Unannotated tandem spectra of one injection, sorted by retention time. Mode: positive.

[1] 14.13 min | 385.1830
121.062=0.31 / 165.056=0.31 / 183.061=0.40 / 197.078=0.44 / 237.110=0.28 / 255.124=0.45 / 331.080=0.28 / 383.162=0.63 / 383.205=0.61 / 385.185=1.00

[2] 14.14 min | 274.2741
132.062=0.04 / 146.058=0.04 / 160.034=0.04 / 172.075=0.07 / 187.062=0.09 / 198.089=0.04 / 202.083=0.10 / 231.123=0.06 / 256.126=0.04 / 274.275=1.00

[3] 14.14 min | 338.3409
115.077=0.23 / 207.098=0.26 / 209.067=0.21 / 211.095=0.37 / 217.170=0.22 / 297.127=0.20 / 307.118=0.24 / 310.112=0.20 / 324.243=0.28 / 338.343=1.00

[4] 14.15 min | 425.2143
125.014=0.14 / 137.056=0.38 / 150.092=0.15 / 180.115=0.16 / 209.077=0.22 / 221.107=0.16 / 251.088=0.19 / 423.198=0.72 / 423.243=0.29 / 425.214=1.00

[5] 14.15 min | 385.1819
137.059=0.76 / 164.079=0.24 / 169.047=0.26 / 179.066=0.22 / 197.084=0.30 / 253.105=0.26 / 255.127=0.31 / 383.138=0.28 / 383.202=0.99 / 385.179=1.00

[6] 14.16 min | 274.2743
79.055=0.07 / 106.081=0.08 / 112.996=0.08 / 172.074=0.12 / 202.086=0.24 / 205.051=0.10 / 227.078=0.08 / 256.130=0.16 / 256.253=0.08 / 274.275=1.00

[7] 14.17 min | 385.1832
121.063=0.47 / 123.046=0.30 / 124.048=0.18 / 137.056=0.82 / 181.084=0.25 / 255.121=0.52 / 383.160=0.30 / 383.213=0.25 / 383.237=0.23 / 385.182=1.00

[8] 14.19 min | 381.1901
123.040=0.78 / 137.057=0.43 / 163.072=0.34 / 179.070=0.47 / 257.078=0.42 / 313.142=0.73 / 321.150=0.28 / 379.171=0.65 / 379.266=0.31 / 381.186=1.00

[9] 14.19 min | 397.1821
123.041=0.20 / 191.063=0.13 / 207.108=0.20 / 209.073=0.26 / 223.092=0.21 / 239.088=0.16 / 265.141=0.20 / 395.173=0.33 / 395.208=0.57 / 397.185=1.00

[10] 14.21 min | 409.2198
177.095=0.22 / 193.081=0.20 / 226.074=0.17 / 235.124=0.23 / 349.161=0.20 / 407.160=0.19 / 407.202=1.00 / 407.285=0.17 / 407.313=0.19 / 409.222=0.58

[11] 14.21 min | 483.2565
123.043=0.34 / 193.083=0.18 / 219.101=0.22 / 237.112=0.20 / 239.087=0.16 / 255.124=0.17 / 345.241=0.20 / 421.258=0.16 / 481.242=1.00 / 483.254=0.72

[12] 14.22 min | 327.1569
90.974=0.06 / 169.063=0.05 / 237.109=0.10 / 239.073=0.32 / 241.048=0.12 / 255.068=0.15 / 271.097=0.31 / 285.110=0.20 / 297.110=0.11 / 327.161=1.00

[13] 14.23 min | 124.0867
116.972=0.07 / 124.087=1.00

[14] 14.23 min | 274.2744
88.079=0.08 / 97.011=0.08 / 115.053=0.08 / 183.098=0.09 / 195.139=0.07 / 202.084=0.25 / 205.050=0.07 / 256.152=0.07 / 271.883=0.08 / 274.277=1.00

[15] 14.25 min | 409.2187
123.042=0.34 / 137.055=0.18 / 138.065=0.21 / 179.068=0.20 / 205.083=0.19 / 277.139=0.18 / 323.143=0.20 / 349.183=0.22 / 407.193=0.58 / 409.218=1.00

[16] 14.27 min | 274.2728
89.079=0.05 / 172.077=0.12 / 202.087=0.23 / 227.023=0.05 / 231.948=0.05 / 233.101=0.05 / 255.131=0.07 / 256.134=0.07 / 272.256=0.05 / 274.275=1.00

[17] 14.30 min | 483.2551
137.058=0.26 / 238.133=0.22 / 253.145=0.18 / 271.130=0.20 / 295.155=0.24 / 297.112=0.23 / 353.187=0.27 / 481.200=0.20 / 481.245=1.00 / 483.260=0.57

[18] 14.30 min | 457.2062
123.041=0.39 / 137.056=0.47 / 138.062=0.25 / 153.057=0.26 / 197.080=0.44 / 209.084=0.31 / 223.086=0.34 / 339.149=0.37 / 455.185=0.28 / 455.228=1.00

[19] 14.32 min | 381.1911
165.092=0.23 / 197.079=0.18 / 251.101=0.21 / 251.127=0.20 / 257.078=0.57 / 307.149=0.28 / 313.144=0.54 / 314.146=0.20 / 379.184=0.39 / 381.197=1.00

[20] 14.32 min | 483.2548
123.040=0.24 / 195.097=0.27 / 219.022=0.15 / 237.109=0.24 / 251.126=0.20 / 268.125=0.19 / 353.181=0.15 / 369.165=0.15 / 481.249=1.00 / 483.253=0.59

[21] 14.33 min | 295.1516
90.975=0.42 / 123.042=0.20 / 158.961=0.28 / 163.075=0.11 / 195.099=0.27 / 226.952=0.12 / 237.109=0.28 / 293.166=0.22 / 293.210=0.11 / 295.149=1.00

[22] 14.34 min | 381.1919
123.042=0.34 / 180.069=0.09 / 181.081=0.10 / 215.070=0.10 / 253.108=0.17 / 313.141=0.53 / 314.140=0.14 / 379.175=0.47 / 379.207=0.16 / 381.186=1.00

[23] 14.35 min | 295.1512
90.974=0.24 / 158.964=0.26 / 177.089=0.15 / 181.084=0.14 / 195.097=0.21 / 226.949=0.15 / 237.109=0.34 / 293.141=0.35 / 293.167=0.15 / 295.154=1.00

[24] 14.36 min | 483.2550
115.968=0.15 / 121.063=0.17 / 123.047=0.27 / 177.084=0.15 / 240.096=0.17 / 338.193=0.15 / 480.273=0.15 / 481.211=0.42 / 481.246=1.00 / 483.258=0.42

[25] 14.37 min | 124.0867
105.955=0.05 / 115.965=0.14 / 116.970=0.13 / 124.088=1.00

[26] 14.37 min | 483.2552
123.041=0.34 / 177.089=0.18 / 181.082=0.28 / 221.110=0.18 / 235.122=0.20 / 237.108=0.27 / 283.214=0.16 / 402.204=0.15 / 481.192=0.20 / 481.248=1.00

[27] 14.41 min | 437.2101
123.038=0.74 / 179.069=0.43 / 208.100=0.46 / 235.128=0.36 / 293.135=0.68 / 351.185=0.42 / 391.161=0.40 / 435.188=0.96 / 435.235=1.00 / 435.355=0.38

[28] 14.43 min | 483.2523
97.064=0.20 / 123.046=0.26 / 137.057=0.30 / 181.080=0.32 / 237.107=0.23 / 441.113=0.17 / 480.267=0.18 / 481.194=0.26 / 481.244=0.85 / 483.254=1.00

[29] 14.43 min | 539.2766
256.261=0.27 / 281.292=0.32 / 282.281=1.00 / 283.276=0.38 / 291.239=0.20 / 299.309=0.26 / 311.298=0.33 / 537.266=0.52 / 537.347=0.26 / 537.537=0.54

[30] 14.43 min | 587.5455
123.041=0.12 / 193.082=0.11 / 193.124=0.14 / 205.126=0.11 / 293.172=0.18 / 345.235=0.14 / 562.085=0.13 / 585.306=0.23 / 585.532=0.30 / 587.551=1.00

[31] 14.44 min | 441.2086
137.056=0.30 / 157.084=0.24 / 167.066=0.21 / 191.108=0.27 / 237.107=0.23 / 279.119=0.23 / 309.161=0.22 / 439.187=0.21 / 439.232=0.52 / 441.213=1.00

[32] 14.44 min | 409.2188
90.979=0.21 / 123.042=0.23 / 132.982=0.15 / 180.065=0.33 / 223.158=0.16 / 237.114=0.31 / 261.145=0.18 / 271.152=0.16 / 407.180=0.16 / 409.223=1.00

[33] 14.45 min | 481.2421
123.040=0.46 / 158.965=0.23 / 169.044=0.29 / 223.090=0.24 / 251.066=1.00 / 275.132=0.24 / 407.195=0.25 / 479.225=0.67 / 479.266=0.71 / 481.239=0.90

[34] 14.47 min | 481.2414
137.057=0.40 / 212.099=0.23 / 226.958=0.26 / 235.130=0.31 / 237.110=0.48 / 251.065=0.41 / 353.185=0.41 / 479.225=0.27 / 479.266=0.33 / 481.240=1.00

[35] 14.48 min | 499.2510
90.976=0.39 / 123.042=0.82 / 135.081=0.23 / 226.952=0.87 / 259.101=0.31 / 311.147=0.45 / 333.120=0.22 / 367.185=0.27 / 497.234=1.00 / 497.268=0.53

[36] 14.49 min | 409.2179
123.042=0.40 / 138.091=0.34 / 192.089=0.20 / 206.890=0.19 / 337.155=0.20 / 349.146=0.28 / 363.105=0.21 / 407.197=0.51 / 407.247=0.32 / 409.214=1.00

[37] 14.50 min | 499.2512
80.948=0.20 / 90.975=0.24 / 123.041=0.28 / 158.965=0.44 / 181.085=0.25 / 195.099=0.23 / 226.956=1.00 / 239.092=0.26 / 388.862=0.21 / 497.271=0.59

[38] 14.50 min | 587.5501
165.128=0.12 / 197.072=0.17 / 226.946=0.16 / 326.707=0.11 / 326.959=0.14 / 329.183=0.13 / 344.138=0.12 / 585.273=0.14 / 585.537=0.14 / 587.552=1.00

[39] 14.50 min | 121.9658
93.056=0.10 / 121.966=1.00

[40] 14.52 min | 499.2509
90.976=0.25 / 137.058=0.20 / 226.952=1.00 / 235.128=0.17 / 293.134=0.20 / 326.080=0.17 / 362.928=0.25 / 365.111=0.37 / 497.240=0.38 / 499.257=0.40

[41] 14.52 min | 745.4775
123.045=0.17 / 301.205=0.23 / 405.203=0.18 / 425.178=0.18 / 443.251=0.19 / 522.944=0.19 / 742.007=0.19 / 742.631=0.21 / 743.467=0.27 / 745.468=1.00

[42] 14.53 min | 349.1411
149.019=0.04 / 181.085=0.05 / 215.105=0.04 / 233.106=0.04 / 249.154=0.05 / 281.147=0.04 / 281.350=0.04 / 303.098=0.04 / 347.252=0.11 / 349.143=1.00

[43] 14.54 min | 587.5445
100.114=0.08 / 181.078=0.08 / 191.030=0.11 / 345.233=0.17 / 385.182=0.08 / 421.200=0.10 / 490.257=0.08 / 504.977=0.08 / 585.280=0.15 / 587.551=1.00

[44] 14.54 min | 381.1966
123.039=0.21 / 179.076=0.16 / 191.065=0.16 / 203.035=0.16 / 229.156=0.17 / 257.097=0.21 / 271.091=0.15 / 313.142=1.00 / 379.172=0.17 / 381.192=0.34

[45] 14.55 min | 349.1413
90.976=0.13 / 105.069=0.06 / 236.796=0.04 / 289.116=0.05 / 293.133=0.05 / 333.167=0.04 / 347.186=0.07 / 347.232=0.07 / 347.273=0.04 / 349.143=1.00

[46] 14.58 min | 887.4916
216.924=0.32 / 226.953=0.56 / 270.987=0.18 / 271.986=0.19 / 329.030=0.27 / 605.235=0.24 / 608.262=0.21 / 609.256=0.24 / 810.804=0.20 / 887.503=1.00

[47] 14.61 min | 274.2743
88.078=0.02 / 142.066=0.02 / 172.076=0.02 / 177.941=0.02 / 202.088=0.10 / 207.090=0.03 / 256.134=0.04 / 257.136=0.02 / 267.879=0.02 / 274.275=1.00

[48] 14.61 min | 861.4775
90.978=0.05 / 226.950=0.14 / 270.989=0.09 / 323.193=0.05 / 329.029=0.27 / 379.285=0.06 / 583.253=0.17 / 605.240=0.37 / 858.538=0.07 / 861.479=1.00

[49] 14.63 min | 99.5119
78.943=0.04 / 78.998=0.21 / 79.049=0.03 / 88.004=0.82 / 89.001=0.19 / 92.946=0.02 / 93.004=0.07 / 97.010=1.00 / 98.005=0.56

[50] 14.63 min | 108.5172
74.997=0.37 / 85.008=0.16 / 87.004=1.00 / 88.005=0.19 / 88.999=0.19 / 96.009=0.67 / 97.009=0.19 / 97.999=0.19 / 100.016=0.19 / 106.017=0.17

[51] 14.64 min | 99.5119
76.933=0.04 / 78.998=0.28 / 79.997=0.05 / 83.995=0.06 / 88.004=0.74 / 89.001=0.16 / 93.002=0.04 / 96.009=0.04 / 97.009=1.00 / 98.006=0.31

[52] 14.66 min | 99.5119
78.998=0.21 / 79.018=0.05 / 83.995=0.06 / 87.004=0.13 / 88.003=0.52 / 88.025=0.04 / 89.002=0.29 / 96.009=0.10 / 97.009=1.00 / 98.007=0.37

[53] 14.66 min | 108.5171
77.998=0.27 / 82.996=0.05 / 86.005=0.07 / 87.004=1.00 / 88.004=0.04 / 96.009=0.42 / 97.010=0.09 / 98.013=0.13 / 99.013=0.05 / 106.014=0.03

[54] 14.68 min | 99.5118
78.999=0.28 / 79.997=0.13 / 87.002=0.14 / 88.004=0.71 / 88.024=0.10 / 89.001=0.16 / 93.000=0.11 / 96.007=0.08 / 97.010=1.00 / 98.007=0.18

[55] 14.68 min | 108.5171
77.000=0.03 / 77.998=0.23 / 82.996=0.06 / 86.006=0.09 / 87.004=1.00 / 96.009=0.58 / 98.013=0.07 / 99.011=0.04 / 99.948=0.05 / 105.013=0.07

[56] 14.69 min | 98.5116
77.999=0.40 / 79.020=0.05 / 82.997=0.07 / 83.045=0.04 / 86.002=0.05 / 86.066=0.05 / 87.004=1.00 / 88.004=0.18 / 96.008=0.65 / 97.010=0.32

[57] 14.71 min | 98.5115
77.998=0.07 / 78.999=0.04 / 82.995=0.05 / 86.006=0.01 / 86.980=0.02 / 87.004=1.00 / 88.006=0.07 / 90.944=0.02 / 96.008=0.49 / 97.009=0.07

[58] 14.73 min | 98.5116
77.998=0.26 / 82.064=0.01 / 82.996=0.03 / 86.006=0.03 / 87.004=1.00 / 87.120=0.01 / 88.005=0.04 / 95.009=0.02 / 96.009=0.48 / 97.010=0.13

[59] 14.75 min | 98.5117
77.998=0.23 / 82.997=0.05 / 83.996=0.04 / 86.914=0.02 / 87.004=1.00 / 88.004=0.10 / 88.020=0.02 / 89.963=0.03 / 96.009=0.49 / 97.010=0.07

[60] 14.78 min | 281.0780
156.890=0.18 / 175.031=0.17 / 190.873=0.19 / 216.028=0.22 / 218.869=0.18 / 228.865=0.18 / 241.887=0.21 / 258.082=0.26 / 259.892=0.45 / 281.082=1.00

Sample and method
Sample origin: Citrus sinensis
MS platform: maXis 4G
Preparation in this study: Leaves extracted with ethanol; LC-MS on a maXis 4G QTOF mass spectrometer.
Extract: ethanol
Method: maXis 4G LC-MS
Material: leaf
Dataset: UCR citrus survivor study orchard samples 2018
